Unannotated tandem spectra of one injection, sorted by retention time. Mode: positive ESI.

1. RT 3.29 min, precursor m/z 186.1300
[163.1124, 999]
[181.1256, 366]
[127.0920, 342]
[186.1324, 314]
[145.0996, 243]
[97.0312, 95]
[162.9993, 95]
[125.0593, 93]
[146.1089, 83]
[107.0520, 67]
[164.1082, 67]
[93.0378, 64]
[125.9860, 62]
[143.0838, 62]
[77.0022, 59]
[163.0789, 40]

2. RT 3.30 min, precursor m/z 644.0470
[448.1150, 999]
[272.9183, 679]
[524.9117, 679]
[365.0342, 622]
[426.8895, 622]
[310.8695, 603]
[347.0976, 603]
[504.9861, 603]
[561.9681, 603]
[602.0132, 603]
[603.0656, 565]
[175.0308, 547]
[358.7991, 528]
[558.6379, 509]
[598.0993, 509]
[83.0220, 490]
[413.1347, 490]
[582.9490, 471]

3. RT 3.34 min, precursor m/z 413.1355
[142.9367, 999]
[290.9854, 125]
[355.2299, 116]
[294.9623, 104]
[144.9299, 101]
[411.1777, 96]
[278.8882, 81]
[333.0905, 81]
[353.1606, 81]
[292.8940, 70]
[294.9958, 70]
[372.9407, 70]
[354.8921, 64]
[155.0147, 61]
[373.0767, 61]

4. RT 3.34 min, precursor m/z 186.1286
[163.1144, 999]
[127.0924, 229]
[164.1142, 165]
[181.1231, 162]
[145.1068, 149]
[183.0475, 100]
[186.1300, 69]
[181.0914, 62]
[114.9543, 58]
[166.1173, 47]

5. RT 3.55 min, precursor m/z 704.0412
[644.0106, 999]
[645.0118, 289]
[693.3669, 95]
[216.8258, 90]
[338.9235, 90]
[568.4482, 90]
[605.0601, 90]
[524.8910, 88]
[158.9046, 80]
[481.7185, 77]
[604.3851, 77]
[400.0398, 75]
[645.8906, 75]
[386.8443, 72]
[251.1746, 70]
[329.2114, 67]
[341.1591, 65]
[634.1125, 65]

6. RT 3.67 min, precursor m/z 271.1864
[271.1881, 999]
[240.2307, 101]
[105.0690, 78]
[195.1278, 76]
[206.9273, 69]
[255.1678, 62]
[201.0512, 60]
[158.0338, 48]
[225.1693, 48]

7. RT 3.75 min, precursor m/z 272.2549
[254.2485, 999]
[272.2555, 806]
[255.2484, 354]
[256.2641, 272]
[229.2401, 226]
[230.8926, 193]
[180.0174, 189]
[248.9836, 138]
[210.9997, 134]
[237.1828, 120]
[253.9809, 115]
[254.9541, 110]
[200.9445, 101]
[210.9720, 97]

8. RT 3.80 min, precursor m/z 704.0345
[644.0081, 999]
[646.0151, 154]
[643.9333, 148]
[571.1279, 112]
[217.1017, 109]
[424.9506, 106]
[649.7204, 100]
[79.9823, 92]
[654.9645, 86]
[433.2303, 83]
[608.8218, 83]
[655.0078, 83]
[226.9325, 80]
[447.1329, 80]
[700.2601, 80]
[583.3558, 77]
[397.1660, 74]
[645.0152, 74]

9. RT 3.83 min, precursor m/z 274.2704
[274.2729, 999]
[98.9890, 113]
[229.9866, 91]
[219.0538, 83]
[90.9788, 81]
[212.9520, 78]
[265.1386, 75]
[168.9873, 65]
[230.9565, 50]
[257.2125, 43]

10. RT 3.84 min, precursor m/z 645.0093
[645.0137, 999]
[625.0203, 677]
[216.9194, 661]
[460.7971, 612]
[504.7653, 612]
[518.8729, 596]
[546.8112, 580]
[599.0415, 580]
[177.8731, 532]
[444.7100, 532]
[458.7157, 451]
[484.8626, 451]
[584.0250, 451]
[210.9584, 435]
[456.8985, 419]
[607.1157, 419]
[508.9406, 371]
[526.0336, 371]

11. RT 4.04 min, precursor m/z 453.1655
[453.1682, 999]
[324.8939, 215]
[261.8592, 147]
[356.8957, 109]
[374.9947, 93]
[84.9580, 90]
[272.2101, 86]
[425.9908, 80]
[441.8373, 77]
[393.1071, 58]

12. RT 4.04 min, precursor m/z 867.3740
[453.1641, 999]
[455.1685, 219]
[454.1699, 156]
[339.2004, 89]
[266.9401, 82]
[454.1243, 82]
[488.8163, 80]
[454.0803, 74]
[447.0207, 67]
[263.1330, 65]
[615.0461, 62]
[698.8926, 62]
[451.2558, 60]
[715.0425, 60]
[265.0489, 58]
[542.7574, 58]
[490.8770, 56]
[713.2428, 56]

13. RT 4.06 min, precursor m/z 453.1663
[453.1639, 999]
[312.2515, 128]
[433.8953, 117]
[135.1147, 111]
[299.1393, 106]
[323.2113, 106]
[336.9101, 106]
[318.8939, 103]
[391.0031, 97]
[329.2384, 86]
[346.8351, 86]
[451.2987, 86]
[258.9220, 80]
[262.9224, 80]
[135.0010, 68]
[446.8689, 68]
[277.1956, 63]
[335.0131, 60]

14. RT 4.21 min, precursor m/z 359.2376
[359.2393, 999]
[289.1342, 121]
[299.2217, 118]
[180.0582, 114]
[254.1452, 114]
[285.0258, 108]
[357.3519, 96]
[343.1938, 93]
[340.3614, 87]
[234.8813, 71]
[357.2669, 71]
[357.2375, 68]
[305.1684, 65]
[220.1030, 59]
[248.9733, 59]

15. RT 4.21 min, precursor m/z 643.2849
[515.9883, 999]
[572.7481, 945]
[581.8276, 864]
[584.9699, 864]
[265.0042, 837]
[474.8213, 810]
[491.2224, 810]
[605.5206, 810]
[463.3112, 756]
[529.8348, 702]
[522.8436, 594]
[454.8150, 540]
[600.7240, 540]
[461.8689, 513]
[462.7622, 513]
[643.2886, 486]
[309.2054, 459]
[410.9774, 459]

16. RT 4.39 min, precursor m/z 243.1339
[243.1374, 999]
[95.0903, 101]
[229.1408, 97]
[219.0512, 76]
[102.0595, 70]
[240.9876, 63]
[169.0824, 53]
[177.1606, 48]

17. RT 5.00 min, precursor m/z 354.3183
[331.3047, 999]
[354.3198, 540]
[313.2997, 309]
[145.1017, 247]
[349.3157, 244]
[332.3009, 215]
[131.0899, 187]
[75.0253, 165]
[295.2911, 150]
[81.0672, 147]
[148.0897, 134]
[142.1600, 119]
[135.1163, 112]
[268.1629, 112]
[231.1426, 109]
[314.3034, 109]
[82.9439, 103]
[235.1330, 100]

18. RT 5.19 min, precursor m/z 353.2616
[331.3011, 999]
[353.2654, 380]
[313.2917, 336]
[349.3102, 225]
[332.3021, 199]
[147.0818, 121]
[113.0781, 106]
[79.0190, 100]
[107.0501, 100]
[197.1887, 90]
[149.0967, 87]
[314.2924, 87]
[139.1500, 73]
[295.2755, 73]
[308.2755, 67]
[334.6762, 65]
[77.0066, 62]
[95.0821, 62]

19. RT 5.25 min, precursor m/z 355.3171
[331.3037, 999]
[355.3191, 210]
[313.2920, 185]
[295.2831, 171]
[353.2581, 139]
[132.0896, 134]
[349.3080, 119]
[93.0358, 104]
[314.2927, 104]
[129.0758, 101]
[332.3023, 101]
[75.0245, 96]
[113.0240, 96]
[321.3131, 96]
[153.0935, 89]
[75.0723, 84]
[149.1279, 82]
[77.0036, 79]

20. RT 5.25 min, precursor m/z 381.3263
[381.3298, 999]
[174.0112, 126]
[82.9456, 106]
[379.1981, 102]
[336.1709, 99]
[323.2483, 95]
[343.2220, 95]
[174.9518, 85]
[180.0956, 82]
[365.3038, 82]
[364.3317, 78]
[333.2310, 68]
[345.2365, 58]
[379.3126, 55]

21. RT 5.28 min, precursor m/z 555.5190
[553.2565, 999]
[555.5121, 299]
[303.2276, 153]
[251.0843, 133]
[552.6387, 126]
[237.1828, 122]
[196.8590, 119]
[386.9051, 116]
[311.2814, 112]
[493.3964, 112]
[200.0294, 109]
[415.3521, 105]
[514.0732, 105]
[291.9671, 102]
[431.1628, 102]
[257.1832, 88]
[336.2826, 85]
[537.5087, 85]

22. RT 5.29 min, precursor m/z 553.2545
[553.2526, 999]
[550.6250, 376]
[551.6320, 226]
[515.3811, 120]
[489.2927, 117]
[204.1227, 104]
[465.3475, 96]
[332.8158, 85]
[511.2803, 85]
[119.0678, 83]
[436.2424, 80]
[528.3080, 77]
[437.1884, 75]
[514.8393, 75]
[361.2437, 72]
[393.3603, 72]
[409.1451, 72]
[484.3726, 72]

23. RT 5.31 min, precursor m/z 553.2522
[550.6288, 999]
[551.6337, 227]
[81.0692, 118]
[290.7891, 109]
[80.9446, 100]
[286.1237, 97]
[303.2550, 97]
[175.0280, 94]
[162.1327, 85]
[444.7209, 85]
[258.9273, 80]
[315.2885, 77]
[550.1818, 77]
[354.2461, 71]
[372.9404, 71]
[515.3785, 71]
[353.2643, 68]
[425.2092, 68]

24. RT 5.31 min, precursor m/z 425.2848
[425.2857, 999]
[235.2121, 125]
[326.9086, 118]
[381.3268, 81]
[387.2469, 61]
[156.9870, 56]
[233.1497, 39]

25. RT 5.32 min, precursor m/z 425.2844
[425.2838, 999]
[184.9456, 92]
[386.2307, 86]
[247.8876, 75]
[233.1841, 69]
[113.0599, 65]
[294.9355, 54]
[423.3271, 54]
[109.1012, 52]
[240.0646, 50]
[198.8637, 46]
[423.3622, 44]
[423.2711, 42]
[80.9465, 40]
[82.9420, 36]

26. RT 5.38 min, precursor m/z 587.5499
[587.5535, 999]
[585.4337, 84]
[505.8823, 72]
[184.8906, 65]
[584.3804, 65]
[200.9497, 59]
[292.9974, 56]
[455.0051, 56]
[531.2200, 56]
[562.3295, 56]
[367.2447, 53]
[525.0182, 52]
[551.1664, 52]
[455.3413, 49]
[483.2685, 49]
[549.0334, 46]
[517.0136, 44]
[518.3307, 44]

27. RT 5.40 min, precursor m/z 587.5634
[255.8577, 999]
[319.1400, 944]
[519.2084, 888]
[216.9175, 833]
[361.7511, 833]
[558.0055, 833]
[134.9994, 805]
[80.9468, 750]
[494.9038, 750]
[223.8861, 721]
[527.6731, 666]
[370.2327, 639]
[475.9951, 639]
[531.4488, 639]
[335.2506, 583]
[365.2586, 583]
[356.7637, 527]
[573.2112, 500]

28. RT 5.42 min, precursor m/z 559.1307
[559.1298, 999]
[301.2064, 128]
[372.0934, 95]
[458.7522, 80]
[137.1325, 78]
[375.1000, 76]
[388.0972, 74]
[223.0561, 70]
[410.2830, 70]
[242.8453, 66]
[421.9028, 64]
[446.0724, 64]
[515.2666, 64]
[408.1914, 62]
[478.0390, 62]
[367.9864, 60]
[304.9689, 58]
[498.3659, 58]

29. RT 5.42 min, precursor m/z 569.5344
[569.5339, 999]
[566.5667, 208]
[284.2920, 132]
[551.5218, 110]
[283.2772, 95]
[567.2730, 87]
[180.9265, 74]
[199.1367, 70]
[123.1123, 68]
[281.2894, 68]
[369.1990, 66]
[137.1251, 64]
[310.3288, 64]
[313.1739, 62]
[183.1360, 61]
[258.8174, 61]
[311.3095, 61]
[399.3924, 61]

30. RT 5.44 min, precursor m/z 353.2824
[331.3009, 999]
[121.0629, 435]
[313.2917, 435]
[113.0785, 369]
[332.3027, 346]
[349.1895, 335]
[182.0504, 234]
[118.9695, 218]
[306.2106, 207]
[178.9971, 195]
[348.3077, 195]
[285.0039, 190]
[301.1827, 190]
[77.0016, 184]
[158.9621, 184]
[267.0060, 173]
[294.1764, 173]
[332.2791, 168]

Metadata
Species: Homo sapiens
Instrument: maXis
Project: DrugMetabolism
MassIVE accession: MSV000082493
